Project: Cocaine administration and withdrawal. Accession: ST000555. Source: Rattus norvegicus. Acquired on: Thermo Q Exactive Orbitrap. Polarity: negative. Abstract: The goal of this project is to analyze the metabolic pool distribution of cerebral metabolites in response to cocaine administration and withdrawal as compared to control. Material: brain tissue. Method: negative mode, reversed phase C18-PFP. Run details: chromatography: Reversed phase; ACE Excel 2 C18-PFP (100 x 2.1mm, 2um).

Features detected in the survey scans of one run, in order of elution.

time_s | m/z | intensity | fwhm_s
80 | 461.2 | 1.3e4 | 2
80 | 210.2 | 6.5e3 | 2
80 | 243.1 | 1.6e4 | 3
80 | 335.1 | 1.2e4 | 2
80 | 230.2 | 7.8e3 | 2
81 | 575.3 | 3.4e4 | 1
81 | 234.1 | 7.4e3 | 2
81 | 342.2 | 2.5e4 | 2
81 | 215.1 | 7.1e3 | 2
81 | 280.2 | 6.9e3 | 2
81 | 504.4 | 6.5e3 | 3
81 | 275.2 | 6.4e3 | 2
82 | 656.2 | 2.1e4 | 3
82 | 398.1 | 1.8e4 | 2
82 | 137.1 | 9.2e3 | 2
82 | 273.1 | 2.1e4 | 2
82 | 370.2 | 2.0e4 | 2
82 | 363.1 | 5.4e3 | 2
82 | 300.1 | 5.4e3 | 2
83 | 760.2 | 8.5e3 | 2
83 | 473.1 | 8.1e3 | 3
83 | 364.2 | 7.3e3 | 2
83 | 379.2 | 6.7e3 | 3
83 | 841.3 | 2.2e4 | 2
83 | 930.2 | 9.9e3 | 2
83 | 515.1 | 5.6e3 | 2
84 | 820.0 | 2.4e4 | 3
84 | 922.1 | 1.9e4 | 2
84 | 224.1 | 1.6e4 | 2
84 | 399.1 | 1.2e4 | 3
84 | 148.1 | 9.7e3 | 2
84 | 503.0 | 8.2e3 | 2
84 | 581.2 | 5.4e3 | 3
84 | 266.1 | 1.8e4 | 2
84 | 358.2 | 1.6e4 | 2
84 | 188.1 | 1.3e4 | 2
84 | 661.9 | 1.1e4 | 2
84 | 158.3 | 5.8e3 | 3
85 | 274.1 | 3.2e4 | 2
85 | 272.2 | 9.3e3 | 3
